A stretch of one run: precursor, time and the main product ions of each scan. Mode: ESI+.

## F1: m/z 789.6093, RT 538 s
#	m/z	相対強度
1	81.0704	11
2	309.2801	12
3	785.5030	9
4	785.5966	9
5	786.5087	11
6	786.5914	10
7	787.0181	7
8	787.5558	24
9	788.0005	8
10	789.6047	100

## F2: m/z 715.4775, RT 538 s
#	m/z	相対強度
1	201.1281	10
2	277.1722	7
3	283.2597	9
4	309.2784	27
5	712.9866	9
6	713.4532	9
7	713.5007	15
8	713.5389	9
9	713.9657	7
10	715.4803	100

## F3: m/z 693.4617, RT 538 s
#	m/z	相対強度
1	190.8964	17
2	309.2764	25
3	310.2779	15
4	311.3005	15
5	459.3253	12
6	690.4869	13
7	690.6517	12
8	691.4973	20
9	691.9580	19
10	693.4674	100

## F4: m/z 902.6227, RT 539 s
#	m/z	相対強度
1	309.2776	7
2	341.1748	5
3	591.4218	5
4	759.0108	8
5	878.5602	6
6	898.5848	7
7	899.6238	16
8	900.5971	14
9	901.0970	6
10	902.6205	100

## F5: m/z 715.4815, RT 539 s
#	m/z	相対強度
1	89.0579	8
2	95.0843	12
3	199.1311	7
4	308.2729	8
5	309.2758	18
6	311.2942	9
7	323.2572	8
8	437.3752	7
9	712.5365	14
10	715.4766	100

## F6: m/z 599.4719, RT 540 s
#	m/z	相対強度
1	247.8293	3
2	411.3629	100
3	412.3658	22
4	413.3710	3

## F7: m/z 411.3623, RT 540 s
#	m/z	相対強度
1	107.0855	7
2	137.0904	6
3	146.9647	6
4	183.0427	6
5	197.0700	8
6	266.9896	6
7	267.0305	8
8	307.2109	8
9	396.4154	7
10	411.3631	100

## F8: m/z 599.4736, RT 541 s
#	m/z	相対強度
1	317.1699	4
2	411.3608	100
3	412.3666	27

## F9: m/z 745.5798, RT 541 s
#	m/z	相対強度
1	123.0430	4
2	283.2633	5
3	309.2822	6
4	311.2908	4
5	323.2708	4
6	743.4930	4
7	743.5584	13
8	743.8430	4
9	743.9891	4
10	745.5801	100

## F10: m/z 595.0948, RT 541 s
#	m/z	相対強度
1	117.0930	14
2	118.0946	9
3	142.0755	8
4	176.7932	9
5	186.1222	15
6	193.1470	8
7	224.1786	10
8	411.3607	100
9	477.3841	8
10	593.3696	9

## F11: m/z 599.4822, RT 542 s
#	m/z	相対強度
1	117.0909	5
2	155.1029	3
3	267.1734	3
4	317.1764	14
5	331.2058	4
6	411.3608	85
7	412.3197	3
8	412.3661	24
9	596.4211	5
10	599.4858	100

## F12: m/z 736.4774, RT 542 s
#	m/z	相対強度
1	117.0898	90
2	184.0723	63
3	199.1001	71
4	409.2608	73
5	551.3538	67
6	655.4600	69
7	732.7468	67
8	732.9291	67
9	733.5236	69
10	734.5317	100

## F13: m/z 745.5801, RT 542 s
#	m/z	相対強度
1	99.0813	3
2	259.1693	2
3	309.2819	3
4	323.2586	3
5	396.3744	2
6	742.9966	3
7	743.4562	4
8	743.5635	11
9	744.0067	3
10	745.5779	100

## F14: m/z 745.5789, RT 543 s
#	m/z	相対強度
1	117.0899	3
2	183.1373	3
3	310.2833	3
4	323.3357	5
5	742.5255	3
6	743.4584	3
7	743.5054	3
8	743.5662	15
9	743.9738	4
10	745.5783	100

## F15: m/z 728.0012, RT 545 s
#	m/z	相対強度
1	117.0842	19
2	185.1093	12
3	227.0993	12
4	309.2743	15
5	614.4761	15
6	685.4510	12
7	724.4849	36
8	725.4240	23
9	726.3891	12
10	728.0088	100

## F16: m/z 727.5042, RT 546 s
#	m/z	相対強度
1	122.1061	11
2	450.2847	11
3	655.3851	11
4	670.4449	13
5	723.9880	14
6	724.2374	16
7	724.4836	12
8	725.0305	12
9	725.4935	28
10	727.5076	100

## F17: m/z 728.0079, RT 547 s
#	m/z	相対強度
1	173.1548	11
2	214.1565	13
3	724.2467	17
4	724.9868	18
5	725.4363	18
6	725.5184	27
7	725.5742	17
8	725.9583	11
9	726.4843	18
10	728.0112	100

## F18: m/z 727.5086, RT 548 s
#	m/z	相対強度
1	160.1233	7
2	194.1200	6
3	227.2045	7
4	724.4802	18
5	724.5735	9
6	725.0076	13
7	725.4030	7
8	725.5090	11
9	725.5977	6
10	727.5053	100

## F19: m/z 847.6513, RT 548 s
#	m/z	相対強度
1	117.0841	7
2	303.1877	8
3	843.5421	7
4	844.0546	13
5	844.5132	9
6	844.5616	12
7	845.0820	17
8	845.5650	13
9	845.6243	17
10	847.6456	100

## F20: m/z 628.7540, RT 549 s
#	m/z	相対強度
1	186.1213	10
2	190.9000	10
3	215.1447	8
4	423.2384	8
5	438.2159	8
6	625.0278	18
7	625.4417	9
8	626.4353	20
9	626.9136	16
10	628.7599	100

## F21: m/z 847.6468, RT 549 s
#	m/z	相対強度
1	115.8905	18
2	117.0905	12
3	233.1731	15
4	305.1606	10
5	309.2828	14
6	672.9540	11
7	843.5682	11
8	844.5532	20
9	845.6065	31
10	847.6469	100

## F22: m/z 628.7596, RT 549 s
#	m/z	相対強度
1	95.0830	9
2	123.1168	9
3	131.0689	9
4	190.9064	12
5	247.8295	12
6	485.2958	9
7	522.2926	9
8	594.3249	10
9	626.9206	11
10	628.7604	100

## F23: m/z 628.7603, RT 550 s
#	m/z	相対強度
1	139.0780	9
2	243.0867	12
3	269.9347	11
4	584.0364	8
5	623.3123	9
6	624.6196	10
7	625.0336	10
8	626.0372	12
9	626.4136	13
10	628.7521	100

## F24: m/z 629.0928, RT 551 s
#	m/z	相対強度
1	117.0909	8
2	190.8965	12
3	204.1561	9
4	244.1645	9
5	503.3242	9
6	621.0932	8
7	626.3340	9
8	626.4186	12
9	627.3733	9
10	629.0917	100

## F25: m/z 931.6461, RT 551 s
#	m/z	相対強度
1	90.0622	7
2	447.3195	7
3	645.4075	7
4	848.5646	8
5	850.0671	11
6	912.0865	8
7	927.6825	15
8	929.6790	13
9	930.1169	8
10	931.6447	100

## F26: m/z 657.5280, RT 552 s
#	m/z	相対強度
1	261.1302	5
2	267.1776	6
3	413.3783	5
4	653.7779	5
5	654.3616	5
6	654.9666	11
7	655.3343	7
8	655.4227	5
9	655.5099	6
10	657.5289	100

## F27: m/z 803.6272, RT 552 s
#	m/z	相対強度
1	273.1871	5
2	281.2316	5
3	325.2792	8
4	612.4386	5
5	723.4868	5
6	773.5881	5
7	800.5433	18
8	801.5486	19
9	801.6057	24
10	803.6240	100

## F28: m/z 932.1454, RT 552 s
#	m/z	相対強度
1	96.0542	10
2	233.1790	11
3	309.2816	10
4	311.2919	12
5	847.5443	13
6	848.5620	12
7	894.6375	15
8	929.6694	33
9	930.6234	35
10	932.1458	100

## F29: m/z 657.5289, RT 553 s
#	m/z	相対強度
1	87.0432	5
2	117.0898	3
3	137.1085	3
4	183.0622	3
5	259.1709	3
6	364.7612	3
7	653.4725	4
8	654.4921	4
9	655.4540	5
10	657.5274	100

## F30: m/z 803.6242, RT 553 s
#	m/z	相対強度
1	113.0530	4
2	175.1338	4
3	290.1494	4
4	318.1396	4
5	750.4303	4
6	791.5050	4
7	800.0412	7
8	801.5657	11
9	801.6082	17
10	803.6198	100

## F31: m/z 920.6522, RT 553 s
#	m/z	相対強度
1	158.1271	29
2	244.1655	42
3	273.1844	51
4	677.9716	36
5	894.1246	55
6	916.6239	74
7	917.1168	100
8	917.6204	97
9	918.1249	54
10	918.6005	53

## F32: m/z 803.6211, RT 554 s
#	m/z	相対強度
1	209.1577	4
2	309.2718	6
3	799.5192	5
4	799.6790	4
5	800.0378	4
6	800.5345	4
7	801.0512	7
8	801.5425	7
9	801.5993	12
10	803.6191	100

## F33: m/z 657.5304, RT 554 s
#	m/z	相対強度
1	87.0433	4
2	163.1462	4
3	191.0690	5
4	258.0115	5
5	320.1940	4
6	359.1453	5
7	575.3583	6
8	655.4530	7
9	655.9487	5
10	657.5335	100

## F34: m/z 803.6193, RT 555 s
#	m/z	相対強度
1	303.1499	4
2	309.2749	5
3	342.7890	4
4	800.5178	5
5	800.5791	4
6	801.5059	6
7	801.5395	6
8	801.6056	9
9	802.0296	6
10	803.6250	100

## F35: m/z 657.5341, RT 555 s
#	m/z	相対強度
1	139.0730	5
2	173.0829	7
3	181.0844	5
4	233.1150	5
5	249.1222	5
6	261.1368	7
7	283.1286	6
8	654.3941	5
9	655.9438	10
10	657.5258	100

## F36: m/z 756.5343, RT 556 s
#	m/z	相対強度
1	172.9756	11
2	215.1494	10
3	263.1738	10
4	311.2929	13
5	451.2846	11
6	505.3343	12
7	626.4000	11
8	641.9444	12
9	754.5645	15
10	756.5338	100

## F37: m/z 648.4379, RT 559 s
#	m/z	相対強度
1	101.0941	14
2	108.0856	16
3	117.0899	14
4	157.1213	10
5	194.1067	9
6	244.1614	9
7	282.2775	9
8	644.7458	10
9	646.8945	14
10	648.4357	100

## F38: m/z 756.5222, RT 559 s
#	m/z	相対強度
1	127.1124	8
2	293.2026	12
3	307.2676	11
4	395.9230	9
5	412.3674	8
6	629.0424	8
7	753.5551	8
8	754.5220	7
9	754.5826	7
10	756.5300	100

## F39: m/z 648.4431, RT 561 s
#	m/z	相対強度
1	119.0826	8
2	125.0563	9
3	153.0868	10
4	166.1279	8
5	245.1417	8
6	305.2274	12
7	335.2231	9
8	527.4670	7
9	645.4979	8
10	648.4409	100

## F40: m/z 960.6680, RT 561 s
#	m/z	相対強度
1	149.0967	15
2	248.1652	15
3	955.6243	15
4	957.6180	20
5	957.6740	14
6	957.9956	21
7	958.3409	24
8	958.6823	26
9	958.9889	22
10	960.6624	100

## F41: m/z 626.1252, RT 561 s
#	m/z	相対強度
1	541.0106	6
2	622.0295	14
3	623.0312	100
4	624.0326	21

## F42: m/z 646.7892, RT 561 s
#	m/z	相対強度
1	125.0997	71
2	199.1333	62
3	272.1804	57
4	309.1809	62
5	323.0961	57
6	474.9693	60
7	552.2985	64
8	643.4695	100
9	643.6647	60
10	644.3885	66

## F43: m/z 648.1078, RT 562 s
#	m/z	相対強度
1	175.1319	6
2	186.1317	7
3	237.1121	6
4	305.8736	6
5	387.2578	7
6	445.1508	5
7	620.3991	5
8	644.3914	5
9	645.5396	7
10	648.1120	100

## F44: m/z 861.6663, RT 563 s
#	m/z	相対強度
1	199.1335	15
2	269.1608	12
3	289.1366	12
4	557.3715	10
5	734.9808	11
6	791.9915	10
7	858.5635	24
8	859.4452	13
9	859.6375	39
10	861.6647	100

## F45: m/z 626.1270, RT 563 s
#	m/z	相対強度
1	541.0093	7
2	622.0288	15
3	623.0316	100
4	624.0308	16

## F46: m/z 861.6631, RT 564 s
#	m/z	相対強度
1	337.2315	6
2	693.4617	6
3	770.3409	6
4	857.5955	11
5	858.6113	11
6	859.0818	11
7	859.5690	12
8	859.6462	14
9	860.0521	7
10	861.6651	100

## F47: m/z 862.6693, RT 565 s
#	m/z	相対強度
1	265.1450	11
2	349.2042	11
3	428.1429	13
4	448.2181	15
5	697.3497	18
6	781.5190	20
7	859.0683	12
8	859.6256	12
9	859.6765	12
10	862.6667	100

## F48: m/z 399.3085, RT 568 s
#	m/z	相対強度
1	101.0738	5
2	123.0381	6
3	125.0758	5
4	137.1454	5
5	164.0926	7
6	170.0615	8
7	375.9604	8
8	388.0077	7
9	397.3153	15
10	399.3041	100

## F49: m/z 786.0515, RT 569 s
#	m/z	相対強度
1	99.0802	15
2	101.0977	15
3	117.0891	20
4	625.5522	16
5	782.2791	20
6	782.7974	19
7	783.0436	21
8	783.5702	28
9	784.4976	18
10	786.0536	100

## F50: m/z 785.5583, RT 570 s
#	m/z	相対強度
1	101.0580	9
2	117.0872	12
3	345.9935	13
4	708.5649	10
5	781.0612	10
6	782.0214	10
7	782.5360	14
8	783.0373	15
9	783.5469	26
10	785.5484	100

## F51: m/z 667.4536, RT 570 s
#	m/z	相対強度
1	87.0496	12
2	117.0893	12
3	282.2840	11
4	358.9933	10
5	384.1472	17
6	506.3340	11
7	659.3529	11
8	665.3541	13
9	665.4305	19
10	667.4583	100

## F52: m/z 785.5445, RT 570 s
#	m/z	相対強度
1	115.0719	10
2	360.7556	10
3	371.2524	9
4	782.0265	15
5	782.2833	13
6	782.5376	19
7	782.7809	11
8	783.0455	18
9	783.5147	24
10	785.5524	100

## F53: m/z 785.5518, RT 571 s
#	m/z	相対強度
1	545.3672	24
2	679.0357	15
3	781.5118	17
4	782.0198	32
5	782.3019	17
6	782.5144	22
7	782.7880	22
8	783.0460	16
9	783.5064	20
10	785.5501	100

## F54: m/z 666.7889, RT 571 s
#	m/z	相対強度
1	117.0916	43
2	137.1053	33
3	211.0904	44
4	327.0814	39
5	328.0763	36
6	428.7774	49
7	493.3376	66
8	663.4626	100
9	664.9352	48
10	666.7830	74

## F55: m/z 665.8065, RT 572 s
#	m/z	相対強度
1	267.1496	58
2	284.8244	60
3	297.7115	100
4	324.2915	56
5	367.1463	61
6	432.2944	54
7	496.2651	86
8	552.3158	58
9	626.8922	58
10	663.4533	96

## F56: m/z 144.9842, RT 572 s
#	m/z	相対強度
1	121.9651	100
2	131.9615	47
3	133.9603	5
4	144.9816	34

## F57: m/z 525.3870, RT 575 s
#	m/z	相対強度
1	114.1057	12
2	123.0837	9
3	190.8977	12
4	327.3368	9
5	365.1126	9
6	473.5038	9
7	522.5970	100
8	523.4141	14
9	523.6177	33
10	525.3861	46

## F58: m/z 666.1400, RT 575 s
#	m/z	相対強度
1	163.0664	54
2	175.1409	63
3	181.0049	72
4	186.1271	79
5	273.1732	58
6	296.2500	79
7	327.0885	58
8	383.1450	100
9	644.1243	61
10	663.4592	89

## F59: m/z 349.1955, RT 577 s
#	m/z	相対強度
1	139.0341	49
2	201.0917	56
3	209.0777	85
4	281.1126	54
5	290.1368	54
6	330.1652	51
7	346.9958	62
8	347.1261	87
9	347.1679	87
10	347.2209	100

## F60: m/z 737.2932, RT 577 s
#	m/z	相対強度
1	191.0344	10
2	260.0909	10
3	295.1281	12
4	457.2587	11
5	509.0337	10
6	569.3792	100
7	570.3817	52
8	734.5218	16
9	735.4791	14
10	735.5695	11

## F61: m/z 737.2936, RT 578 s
#	m/z	相対強度
1	228.7920	10
2	321.2013	10
3	458.2574	11
4	569.3804	100
5	570.3881	30
6	571.3889	21
7	676.0263	11
8	733.5040	14
9	735.2515	11
10	735.5101	11

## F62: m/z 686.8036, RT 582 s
#	m/z	相対強度
1	163.1138	8
2	186.1202	13
3	307.0609	11
4	307.7190	11
5	663.1824	8
6	683.4821	16
7	683.9802	21
8	684.4737	24
9	684.9604	15
10	686.8022	100

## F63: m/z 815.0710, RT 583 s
#	m/z	相対強度
1	90.9790	30
2	632.4149	28
3	706.6137	27
4	728.4929	44
5	765.1809	30
6	811.3153	40
7	811.5366	29
8	811.8182	30
9	812.0415	30
10	815.0648	100

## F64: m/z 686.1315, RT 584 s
#	m/z	相対強度
1	211.0976	17
2	243.1542	16
3	247.1564	16
4	438.2883	19
5	668.7421	17
6	682.9732	23
7	683.4908	52
8	683.9747	56
9	684.4662	45
10	686.1281	100

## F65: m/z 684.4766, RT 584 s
#	m/z	相対強度
1	235.0945	69
2	255.8513	71
3	267.1715	96
4	286.8578	77
5	643.4017	75
6	681.3519	69
7	681.4258	100
8	681.9862	83
9	682.4523	69
10	682.8773	71

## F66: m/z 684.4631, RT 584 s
#	m/z	相対強度
1	175.1347	33
2	248.1588	50
3	259.1796	34
4	273.1864	36
5	333.1891	32
6	383.2599	35
7	636.0173	31
8	682.4513	45
9	682.4961	45
10	684.4606	100

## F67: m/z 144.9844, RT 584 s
#	m/z	相対強度
1	88.0745	4
2	103.9608	4
3	121.9647	100
4	123.9610	7
5	131.9619	67
6	132.9560	3
7	144.9805	57

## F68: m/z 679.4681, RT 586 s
#	m/z	相対強度
1	81.0312	20
2	117.0898	26
3	175.1359	26
4	233.1659	16
5	273.1857	24
6	467.3164	18
7	676.7889	100
8	677.1219	68
9	677.4583	84
10	677.7928	30

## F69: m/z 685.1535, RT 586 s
#	m/z	相対強度
1	299.7525	61
2	309.2735	49
3	344.9168	46
4	479.3730	49
5	554.3765	61
6	562.3806	64
7	572.8360	53
8	682.4877	61
9	683.4370	100
10	683.4709	76

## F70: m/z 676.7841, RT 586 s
#	m/z	相対強度
1	217.1027	80
2	273.1872	100
3	351.2296	92
4	389.2617	72
5	505.3208	61
6	673.4955	79
7	673.5234	95
8	674.4826	57
9	675.0945	59
10	676.7879	93

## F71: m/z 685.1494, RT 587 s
#	m/z	相対強度
1	151.0438	45
2	247.8219	43
3	274.8339	46
4	286.8580	46
5	606.1195	49
6	641.4310	55
7	681.3640	74
8	682.1063	55
9	683.4724	100
10	685.1459	57

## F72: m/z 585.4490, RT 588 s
#	m/z	相対強度
1	123.0404	7
2	185.1145	6
3	190.9090	6
4	209.0693	7
5	227.1305	7
6	339.0105	7
7	434.0221	9
8	558.0139	17
9	583.3771	12
10	585.4490	100

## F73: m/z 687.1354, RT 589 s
#	m/z	相対強度
1	117.0914	7
2	137.0590	9
3	157.1282	8
4	211.9951	8
5	371.2336	7
6	397.1866	8
7	667.9064	9
8	684.9659	11
9	685.4441	11
10	687.1404	100

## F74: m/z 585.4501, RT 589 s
#	m/z	相対強度
1	79.0338	2
2	180.9821	2
3	190.9039	4
4	251.1192	2
5	317.2229	2
6	353.9719	2
7	414.8691	2
8	529.3926	2
9	558.0171	5
10	585.4495	100

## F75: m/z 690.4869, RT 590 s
#	m/z	相対強度
1	190.9000	5
2	641.5023	5
3	686.4514	5
4	686.8036	73
5	687.1334	100
6	687.4688	76
7	687.8005	37
8	688.1405	13
9	688.4728	7
10	690.4792	11

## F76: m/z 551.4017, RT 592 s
#	m/z	相対強度
1	151.0259	9
2	162.9054	8
3	190.9026	8
4	343.3279	9
5	385.1796	8
6	387.1169	8
7	390.3154	8
8	422.0302	9
9	548.3169	14
10	551.4025	100

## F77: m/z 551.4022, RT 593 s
#	m/z	相対強度
1	101.0699	8
2	125.0690	6
3	153.1626	6
4	217.0210	8
5	297.0609	6
6	317.0080	6
7	327.0828	6
8	381.1898	9
9	383.2149	7
10	551.4022	100

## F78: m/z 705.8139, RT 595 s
#	m/z	相対強度
1	87.0442	21
2	190.9040	29
3	197.0671	23
4	251.0964	32
5	702.4256	25
6	702.9970	56
7	703.3771	32
8	703.4965	47
9	704.1569	26
10	705.8123	100

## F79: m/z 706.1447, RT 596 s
#	m/z	相対強度
1	190.9018	11
2	195.1619	11
3	702.4832	26
4	702.9861	23
5	703.3735	10
6	703.4200	11
7	703.5008	21
8	704.4213	17
9	704.5133	15
10	706.1440	100

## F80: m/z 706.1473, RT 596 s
#	m/z	相対強度
1	438.7856	7
2	554.8825	7
3	596.3819	8
4	702.4827	13
5	702.9893	8
6	703.3445	8
7	703.4905	9
8	704.1827	8
9	704.4908	7
10	706.1513	100

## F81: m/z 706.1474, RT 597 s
#	m/z	相対強度
1	108.0949	10
2	306.2159	11
3	389.2407	9
4	702.4966	15
5	702.9914	13
6	703.4277	9
7	703.5112	11
8	704.4965	18
9	704.5933	10
10	706.1481	100

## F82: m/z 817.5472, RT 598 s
#	m/z	相対強度
1	185.1201	9
2	283.2658	14
3	284.2661	11
4	309.2759	12
5	341.2105	10
6	438.2898	11
7	814.5601	9
8	815.0596	10
9	815.5688	16
10	817.5511	100

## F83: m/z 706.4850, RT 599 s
#	m/z	相対強度
1	228.1464	6
2	233.1370	5
3	308.9745	8
4	331.2292	5
5	470.8935	7
6	703.0065	8
7	703.4792	10
8	703.9841	6
9	704.4901	16
10	706.4821	100

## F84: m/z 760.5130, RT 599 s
#	m/z	相対強度
1	101.0994	43
2	351.9187	40
3	617.8773	41
4	706.1467	57
5	706.4764	73
6	706.8113	54
7	757.5496	46
8	758.0107	67
9	758.4470	44
10	760.5141	100

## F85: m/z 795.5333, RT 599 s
#	m/z	相対強度
1	123.0502	10
2	186.1223	10
3	309.2743	16
4	311.2866	10
5	454.9586	14
6	739.4925	12
7	782.0312	10
8	792.5685	11
9	793.4733	10
10	795.5303	100

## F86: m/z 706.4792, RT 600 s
#	m/z	相対強度
1	101.0962	5
2	137.1069	5
3	273.1785	7
4	285.1367	5
5	677.6995	6
6	703.4746	5
7	703.9872	6
8	704.5038	11
9	704.5707	5
10	706.4808	100

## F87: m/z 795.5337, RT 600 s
#	m/z	相対強度
1	127.0789	10
2	281.0532	10
3	309.2775	16
4	565.0523	9
5	761.0089	12
6	791.5319	11
7	792.5351	12
8	792.5867	13
9	793.5414	11
10	795.5311	100

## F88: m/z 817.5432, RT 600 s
#	m/z	相対強度
1	169.0261	8
2	292.2029	8
3	441.2979	8
4	516.8475	8
5	620.0318	8
6	738.4962	10
7	815.0549	9
8	815.1025	8
9	815.5757	10
10	817.5470	100

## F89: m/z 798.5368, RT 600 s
#	m/z	相対強度
1	283.2615	15
2	716.4828	8
3	761.0099	9
4	772.5623	9
5	778.8517	9
6	795.5340	93
7	796.0378	100
8	796.5377	58
9	796.7934	29
10	798.5333	63

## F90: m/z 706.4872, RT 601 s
#	m/z	相対強度
1	117.0906	6
2	344.2177	7
3	460.3079	6
4	678.2736	6
5	679.4666	6
6	702.9843	6
7	704.0004	8
8	704.1762	7
9	704.8425	9
10	706.4869	100

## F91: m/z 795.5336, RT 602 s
#	m/z	相対強度
1	117.0911	6
2	198.0087	6
3	309.2787	7
4	722.5402	6
5	754.5107	8
6	793.0509	9
7	793.3577	10
8	793.5104	7
9	793.5609	12
10	795.5344	100

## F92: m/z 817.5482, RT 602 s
#	m/z	相対強度
1	186.1194	15
2	397.1910	13
3	525.8652	14
4	706.5333	15
5	725.2631	15
6	737.4927	13
7	786.0834	19
8	814.5349	31
9	815.6270	21
10	817.5468	100

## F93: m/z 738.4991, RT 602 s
#	m/z	相対強度
1	309.2740	31
2	337.9851	15
3	348.9997	15
4	496.4164	16
5	507.3453	15
6	674.9808	15
7	683.4593	16
8	695.4485	15
9	736.5300	23
10	738.4972	100

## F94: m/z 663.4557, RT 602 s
#	m/z	相対強度
1	327.0790	15
2	383.1379	40
3	439.2059	50
4	495.2665	70
5	496.2665	33
6	551.3256	40
7	552.3327	33
8	607.3917	28
9	608.4080	17
10	663.4553	100

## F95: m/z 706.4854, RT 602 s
#	m/z	相対強度
1	247.8363	7
2	267.1805	5
3	365.1168	5
4	400.2643	7
5	533.3125	5
6	699.8308	5
7	704.0137	9
8	704.4860	6
9	704.7757	5
10	706.4846	100

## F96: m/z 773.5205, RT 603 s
#	m/z	相対強度
1	117.0895	9
2	159.1377	7
3	175.1300	8
4	233.1808	7
5	283.2675	12
6	309.2772	19
7	770.1221	9
8	771.0250	14
9	771.5319	10
10	773.5219	100

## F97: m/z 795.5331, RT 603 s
#	m/z	相対強度
1	117.0931	7
2	309.2809	7
3	353.2982	6
4	573.3903	6
5	685.4481	9
6	751.2717	7
7	760.5043	7
8	789.6823	6
9	792.5061	8
10	795.5336	100

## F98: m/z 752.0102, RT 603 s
#	m/z	相対強度
1	87.0550	23
2	170.1965	9
3	309.2711	9
4	322.9503	11
5	350.4255	11
6	663.4800	9
7	664.4482	10
8	749.5092	26
9	750.4672	16
10	752.0094	100

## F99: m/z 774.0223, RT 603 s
#	m/z	相対強度
1	109.0746	13
2	309.2751	19
3	365.9965	13
4	612.4598	12
5	714.4835	12
6	715.4805	13
7	716.4848	16
8	770.5240	15
9	771.5355	17
10	774.0218	100

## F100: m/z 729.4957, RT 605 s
#	m/z	相対強度
1	685.4370	100
2	686.4376	57
3	687.4382	12
4	729.4925	12
